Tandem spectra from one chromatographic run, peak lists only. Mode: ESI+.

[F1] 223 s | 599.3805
89.061;664
133.085;999
144.078;599
254.139;357
361.730;373
590.867;774
591.364;862
593.353;472
593.834;549
599.380;412

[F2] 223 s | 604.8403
89.061;373
133.086;270
144.078;302
232.131;285
593.846;296
594.342;273
601.856;791
602.355;632
602.877;296
604.841;999

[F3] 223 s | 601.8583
89.061;999
124.084;184
133.085;806
146.095;211
177.112;391
188.109;370
199.128;265
590.874;352
599.372;180
601.851;448

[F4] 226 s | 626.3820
89.061;166
124.081;48
133.087;194
177.113;174
199.127;49
265.164;59
623.031;999
624.033;244
624.373;64
624.878;54

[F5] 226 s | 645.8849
89.062;296
133.084;577
177.114;412
634.887;320
635.389;233
637.902;199
638.877;276
643.405;567
643.907;242
645.885;999

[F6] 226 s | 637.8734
80.058;172
89.062;506
133.088;999
177.114;130
208.134;113
222.144;105
254.145;191
533.141;113
634.880;116
635.391;136

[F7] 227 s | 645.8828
89.061;373
133.085;661
134.090;360
221.140;332
634.893;238
637.380;351
643.402;266
643.907;551
644.015;282
645.891;999

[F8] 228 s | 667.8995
133.088;241
177.113;460
188.108;231
656.910;336
657.423;200
659.393;260
660.389;254
665.424;634
665.911;406
667.903;999

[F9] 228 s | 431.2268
80.056;113
89.061;236
124.081;171
133.087;191
149.083;102
177.113;120
245.096;80
306.035;80
402.486;80
431.227;999

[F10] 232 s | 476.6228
89.062;999
102.069;230
133.088;814
134.094;182
155.101;549
177.113;577
199.126;326
221.133;182
221.159;148
296.063;203

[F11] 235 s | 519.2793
87.045;116
89.063;361
123.086;61
133.088;332
144.078;96
166.094;130
221.137;130
232.126;93
513.885;71
519.272;999

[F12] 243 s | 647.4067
215.127;999
216.113;240
216.136;292
251.074;260
259.153;383
347.204;324
533.322;214
611.356;253
644.012;363
647.413;389

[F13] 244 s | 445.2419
133.090;96
149.098;109
168.081;112
219.946;109
255.200;105
263.198;109
271.207;224
411.286;122
428.317;445
445.241;999

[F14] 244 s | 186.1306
77.008;55
117.074;70
117.980;58
127.092;206
135.975;55
145.106;162
159.012;97
163.116;999
171.036;64
181.127;286

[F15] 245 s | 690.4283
89.061;153
123.082;134
215.128;953
216.134;494
243.133;180
259.156;165
293.041;191
391.238;176
683.414;149
690.431;999

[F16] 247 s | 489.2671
89.062;127
132.099;117
133.084;102
166.089;133
177.114;92
438.844;68
457.026;70
472.339;78
486.309;68
489.268;999

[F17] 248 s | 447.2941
155.103;60
162.131;62
283.205;60
376.117;64
381.281;60
400.225;116
428.324;238
429.313;190
445.007;82
447.296;999

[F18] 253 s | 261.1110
88.078;65
104.064;98
146.106;94
168.977;65
170.194;94
174.185;75
215.054;75
223.008;75
238.925;78
261.112;999

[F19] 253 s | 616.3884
212.914;999
227.924;527
228.910;574
274.929;703
288.935;601
333.955;592
393.963;925
455.979;629
477.989;768
616.382;537

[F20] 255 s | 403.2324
250.132;102
259.939;87
265.867;105
290.166;99
290.962;90
308.163;157
309.997;102
379.205;102
382.013;93
403.229;999

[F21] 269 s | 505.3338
161.012;26
161.134;28
213.014;31
250.100;33
275.954;29
307.254;29
401.350;27
464.945;31
503.247;44
505.332;999

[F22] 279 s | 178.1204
91.057;102
100.995;80
119.052;172
120.056;68
172.948;51
178.122;999

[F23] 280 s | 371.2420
133.100;98
146.052;135
237.148;92
265.070;98
296.966;89
298.000;126
329.187;89
339.233;92
369.185;135
371.242;999

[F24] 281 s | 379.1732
79.056;170
121.103;266
122.106;293
135.122;167
177.129;242
237.154;338
301.165;290
319.151;501
359.155;147
379.178;999

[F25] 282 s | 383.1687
83.011;23
121.103;151
263.117;39
285.985;24
321.160;29
323.145;113
324.152;28
343.029;27
381.188;129
383.168;999

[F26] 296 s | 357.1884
113.151;52
123.043;44
151.108;40
191.149;40
224.115;47
292.973;49
306.025;55
331.155;47
355.249;134
357.189;999

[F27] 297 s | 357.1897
160.059;46
176.893;54
256.907;58
277.213;56
296.863;46
317.161;46
332.007;60
355.206;93
355.254;62
357.186;999

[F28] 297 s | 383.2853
171.139;999
172.142;156
365.255;96

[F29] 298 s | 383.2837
89.064;38
171.139;999
172.143;107
365.256;95

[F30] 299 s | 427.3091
133.086;45
171.139;999
172.142;161
409.277;148
410.289;49

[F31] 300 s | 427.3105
89.061;31
133.068;39
171.139;999
172.142;190
409.281;171
410.279;32
427.305;30

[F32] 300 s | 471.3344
89.060;44
133.088;32
171.139;999
172.143;92
453.306;156
454.310;50
471.339;37

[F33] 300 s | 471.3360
133.087;57
171.139;999
172.143;129
453.306;192
471.339;37

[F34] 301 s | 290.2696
116.073;74
145.015;50
165.125;50
189.042;56
229.235;91
242.251;194
266.944;50
272.266;93
288.274;62
290.271;999

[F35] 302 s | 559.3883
89.061;42
133.087;71
171.139;999
172.142;111
177.113;38
541.359;275
542.364;74
559.387;160

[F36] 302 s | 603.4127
89.061;65
133.087;47
171.139;999
172.142;135
585.384;156
586.393;46
603.418;145

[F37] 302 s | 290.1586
139.054;178
152.061;87
171.137;180
183.076;125
242.249;209
243.252;114
245.925;87
251.071;90
272.261;85
290.157;999

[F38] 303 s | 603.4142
89.061;41
133.087;68
171.139;999
172.142;112
177.113;56
585.385;220
586.387;61
603.415;243

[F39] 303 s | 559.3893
89.062;44
133.088;49
171.139;999
172.142;92
541.360;193
542.361;53
559.390;99

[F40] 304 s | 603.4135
89.061;68
133.086;57
171.139;999
172.142;112
177.114;36
585.383;240
586.389;58
603.416;243

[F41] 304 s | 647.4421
89.061;80
133.087;100
171.139;999
172.143;88
629.411;110
630.417;33
647.442;182

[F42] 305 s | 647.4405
89.062;75
133.088;53
171.139;999
172.142;86
629.410;162
630.416;46
647.440;321

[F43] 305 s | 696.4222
172.139;22
173.148;17
551.306;34
552.312;21
696.421;999

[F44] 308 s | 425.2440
124.081;110
171.140;881
207.139;80
221.091;71
277.157;77
363.183;73
422.747;84
423.193;84
423.224;112
425.246;999

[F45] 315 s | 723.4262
103.058;153
154.940;93
169.136;102
224.146;162
411.253;999
412.247;241
437.192;150
509.377;102
547.928;111
625.532;123

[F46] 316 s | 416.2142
119.087;999
120.090;126
135.080;105
147.070;34
357.147;32

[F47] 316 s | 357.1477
117.040;85
149.056;78
258.994;75
275.045;85
295.157;104
314.188;75
333.207;85
355.132;78
355.244;215
357.149;999

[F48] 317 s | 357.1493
141.000;60
158.110;37
162.059;76
175.146;121
202.110;59
286.156;59
332.196;107
333.186;39
355.239;60
357.147;999

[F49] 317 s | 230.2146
85.103;96
108.043;82
149.085;90
158.997;76
193.202;79
202.219;838
203.224;85
212.198;158
212.218;68
230.213;999

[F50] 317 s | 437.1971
123.042;104
222.962;104
236.943;101
240.985;115
407.157;118
409.162;155
412.129;190
414.120;109
432.197;115
437.199;999

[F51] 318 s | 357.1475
93.073;90
121.074;113
148.088;95
177.098;118
181.155;84
216.095;75
315.238;98
333.182;81
355.253;144
357.148;999

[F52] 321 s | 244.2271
83.087;69
97.104;47
184.210;243
185.196;73
202.219;999
214.921;49
226.178;47
233.756;90
242.291;56
244.228;949

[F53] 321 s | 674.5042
175.132;328
177.108;197
183.067;180
343.124;410
345.049;207
357.147;726
358.145;175
374.122;175
494.239;202
674.511;999

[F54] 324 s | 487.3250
175.152;74
229.212;72
347.030;87
357.149;97
413.259;161
421.138;102
426.144;129
442.198;74
485.304;79
487.325;999

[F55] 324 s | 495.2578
133.105;91
175.149;484
317.169;109
415.239;94
435.233;123
437.219;114
456.155;69
489.199;85
493.241;157
495.259;999

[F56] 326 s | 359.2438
81.074;78
121.102;95
133.059;53
135.114;65
189.163;133
215.191;83
341.243;55
357.146;999
357.191;88
357.290;88

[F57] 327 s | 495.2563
119.089;185
175.148;355
375.214;194
377.197;271
387.153;161
416.227;152
437.219;203
472.194;218
493.229;304
495.260;999

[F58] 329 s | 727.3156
143.084;181
155.088;90
167.098;103
357.150;103
413.268;162
415.277;157
545.286;114
667.295;210
725.333;280
727.322;999

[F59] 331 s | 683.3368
145.014;127
178.108;146
188.102;123
335.173;240
357.144;793
358.152;236
371.164;999
372.166;166
439.539;123
681.306;260

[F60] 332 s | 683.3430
335.164;141
337.219;166
357.147;750
358.154;126
369.704;117
371.166;999
371.229;98
373.162;126
681.317;197
683.337;178

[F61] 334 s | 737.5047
121.103;51
189.172;51
357.208;87
455.169;52
537.281;58
639.409;71
696.326;55
697.341;73
734.342;55
737.507;999

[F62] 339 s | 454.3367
89.061;34
133.088;45
199.171;999
200.173;161
437.312;147
438.314;49
454.336;76

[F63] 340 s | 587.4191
89.061;51
133.087;65
199.170;999
200.173;107
569.390;139
570.392;51
587.419;150

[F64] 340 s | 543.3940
89.061;42
133.087;46
199.170;999
200.174;128
525.365;183
526.367;46
543.391;82

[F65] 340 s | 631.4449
89.061;47
133.087;52
199.170;999
200.173;144
613.414;128
614.419;48
631.446;125

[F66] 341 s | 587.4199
89.062;64
133.087;43
199.170;999
200.174;139
569.390;126
570.389;41
587.419;132

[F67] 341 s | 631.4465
89.061;41
133.086;45
177.112;37
199.170;999
200.174;130
613.415;140
614.419;55
631.445;174

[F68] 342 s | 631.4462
89.062;42
133.088;55
199.170;999
200.173;131
613.419;86
614.424;51
631.443;131

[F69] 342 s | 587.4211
89.062;30
133.088;63
199.170;999
200.173;169
569.390;166
570.398;57
584.311;32
587.424;109

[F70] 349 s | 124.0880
84.963;42
95.082;36
100.947;74
102.039;89
117.959;45
124.087;999

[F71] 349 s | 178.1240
91.059;108
114.973;84
119.051;141
132.100;75
135.120;57
178.123;999

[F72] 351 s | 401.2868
115.085;66
159.111;49
230.097;81
311.950;49
347.993;89
378.796;116
398.066;54
399.265;49
399.322;64
401.285;999

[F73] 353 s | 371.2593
95.048;595
147.116;689
161.101;975
164.153;737
178.993;785
181.026;904
235.187;666
249.172;999
299.201;809
369.232;619

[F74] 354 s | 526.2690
89.061;287
133.102;396
203.180;378
345.202;439
405.227;611
465.244;631
466.247;370
511.376;229
523.291;229
526.266;999

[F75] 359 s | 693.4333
147.118;129
168.110;132
255.209;185
457.257;149
635.338;162
637.310;152
689.439;245
690.431;152
691.440;169
693.442;999

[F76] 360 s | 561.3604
89.062;151
127.045;142
166.127;110
193.060;154
229.792;148
276.158;145
337.333;95
558.379;107
558.742;89
561.362;999

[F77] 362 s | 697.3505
133.087;140
457.251;143
517.309;127
575.322;217
635.342;154
637.324;252
637.365;146
694.398;106
695.365;999
697.351;591

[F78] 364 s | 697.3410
255.213;177
517.276;250
635.335;403
636.346;320
637.310;390
637.353;166
638.330;236
694.347;169
695.360;999
697.347;929

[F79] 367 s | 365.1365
132.961;55
136.060;60
158.121;96
171.138;60
195.113;68
256.923;55
325.218;55
349.299;55
363.194;65
365.139;999

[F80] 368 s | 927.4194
197.135;70
305.225;124
385.178;83
865.435;115
867.406;280
868.405;90
869.417;76
924.478;90
925.443;205
927.418;999

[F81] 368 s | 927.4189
186.093;95
687.321;128
807.381;128
865.402;101
867.410;314
868.404;134
925.372;97
925.444;257
925.526;108
927.420;999

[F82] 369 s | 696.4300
89.061;923
133.088;591
221.138;378
247.203;394
255.214;606
577.307;585
637.322;979
638.318;510
694.783;767
696.432;999

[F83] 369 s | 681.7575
89.061;981
133.089;999
177.119;729
210.120;435
247.208;541
254.149;364
291.226;588
407.200;435
679.422;588
680.096;888

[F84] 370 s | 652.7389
89.064;491
133.087;999
177.115;315
221.140;413
355.241;326
451.227;352
647.402;382
650.740;388
651.084;488
652.739;792

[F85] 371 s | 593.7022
85.104;278
89.061;735
124.082;223
133.088;999
144.079;225
177.115;343
221.138;331
309.188;219
407.206;321
451.233;284

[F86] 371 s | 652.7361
85.103;400
89.062;860
133.087;964
166.092;551
177.110;751
291.233;322
451.226;329
650.751;732
651.073;396
652.732;999

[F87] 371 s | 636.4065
89.062;901
133.088;999
177.112;796
221.140;352
227.200;360
247.205;596
291.234;378
309.183;421
632.044;360
632.373;356

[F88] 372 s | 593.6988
85.103;169
89.061;565
133.086;999
177.114;437
232.129;200
291.232;284
333.216;217
451.233;240
588.358;170
593.698;490

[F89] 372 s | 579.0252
85.103;369
89.061;699
121.066;342
133.087;999
166.091;403
177.113;394
188.103;463
221.140;374
247.208;389
579.021;906

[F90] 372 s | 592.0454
89.062;999
133.086;962
165.090;320
166.091;344
177.110;683
229.200;436
247.210;434
407.204;391
586.700;347
588.020;359

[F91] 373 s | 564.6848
85.102;256
89.061;999
127.150;368
133.086;998
146.095;217
166.091;282
177.114;634
227.200;260
558.678;280
564.681;437

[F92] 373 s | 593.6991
85.103;693
89.061;933
133.085;999
144.079;397
155.100;435
177.111;465
221.137;850
243.153;496
588.357;390
593.694;706

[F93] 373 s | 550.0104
85.103;441
89.061;716
121.067;261
133.087;999
144.078;363
166.094;252
177.114;586
188.102;285
232.133;325
291.232;251

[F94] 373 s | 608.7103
89.061;636
121.064;325
133.088;999
177.112;341
229.195;616
451.241;439
551.278;328
606.730;419
607.062;330
608.709;802

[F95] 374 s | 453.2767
85.104;28
87.047;30
89.061;84
133.087;87
166.085;26
177.112;58
227.201;593
228.205;101
450.771;45
453.276;999

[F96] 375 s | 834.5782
89.061;92
133.087;88
177.114;34
227.202;999
228.205;148
834.579;526

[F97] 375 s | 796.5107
227.202;25
228.205;24
595.333;19
792.558;25
793.479;51
793.977;38
794.476;21
796.512;999

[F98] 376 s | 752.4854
227.202;29
228.205;15
551.305;26
749.450;50
749.950;38
750.454;21
752.486;999

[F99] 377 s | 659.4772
89.062;50
133.087;70
227.201;999
228.205;149
641.448;106
642.448;39
659.476;179

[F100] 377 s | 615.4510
89.062;52
133.087;59
177.113;32
227.201;999
228.205;149
597.420;188
598.426;71
615.452;225

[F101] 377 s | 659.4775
89.061;59
133.087;53
227.201;999
228.205;141
641.448;104
642.451;47
659.477;193

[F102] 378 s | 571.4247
89.062;45
133.087;47
227.201;999
228.205;153
553.395;158
554.398;49
571.425;94

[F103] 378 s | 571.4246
89.061;36
133.087;40
227.201;999
228.204;148
553.396;227
554.398;71
571.424;139

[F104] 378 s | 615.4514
89.062;46
133.087;52
227.201;999
228.204;160
597.423;124
598.425;47
615.451;142

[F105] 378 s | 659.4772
89.061;52
133.087;65
227.201;999
228.205;155
641.450;109
642.449;37
659.475;155

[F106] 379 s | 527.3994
227.201;999
228.205;136
509.369;147
510.372;46
527.398;49

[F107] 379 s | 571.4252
89.061;36
133.087;38
227.202;999
228.205;156
553.395;159
554.398;52
571.425;92

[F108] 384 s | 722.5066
89.061;143
133.085;335
145.101;131
177.114;131
247.207;133
291.228;137
485.288;165
665.349;316
719.485;147
722.509;999

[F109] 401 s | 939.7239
343.223;999
344.227;156
641.474;318
642.474;130
643.464;51
937.479;146

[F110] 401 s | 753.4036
325.271;126
573.336;205
634.365;115
693.386;146
694.395;106
749.471;205
750.477;204
751.431;416
751.518;221
753.398;999

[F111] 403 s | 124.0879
83.060;28
90.949;38
107.059;25
124.087;999

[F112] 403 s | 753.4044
573.330;85
633.374;105
634.368;75
693.389;149
695.406;66
749.465;204
750.464;128
751.420;257
751.516;91
753.401;999

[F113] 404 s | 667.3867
133.089;240
199.125;366
307.263;358
485.326;248
547.323;582
607.344;876
608.350;441
651.748;252
664.463;566
665.393;999

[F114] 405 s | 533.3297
133.084;61
177.119;42
227.202;190
254.141;47
255.230;424
256.233;161
297.208;36
530.840;61
531.388;999
533.335;525

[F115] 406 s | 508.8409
89.062;224
144.075;81
210.115;97
227.202;433
228.201;126
255.232;999
256.236;215
447.277;68
500.318;79
507.295;208

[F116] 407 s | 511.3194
89.059;79
133.082;66
177.114;79
227.202;839
228.205;123
255.233;666
256.236;212
508.842;54
509.323;63
511.319;999

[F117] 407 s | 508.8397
133.086;166
166.094;103
177.115;154
227.202;943
255.233;999
256.237;153
293.211;113
500.331;109
506.309;96
507.292;247

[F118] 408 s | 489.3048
133.087;43
211.206;32
227.198;34
255.233;362
256.237;72
353.268;29
486.273;35
487.292;28
487.360;258
489.307;999

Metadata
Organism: Homo sapiens
MS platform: maXis
Study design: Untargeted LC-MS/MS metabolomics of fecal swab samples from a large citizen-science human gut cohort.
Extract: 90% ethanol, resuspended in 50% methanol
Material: feces
Clinical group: healthy
Dataset: AmericanGut3K dataset
Tags: Fecal
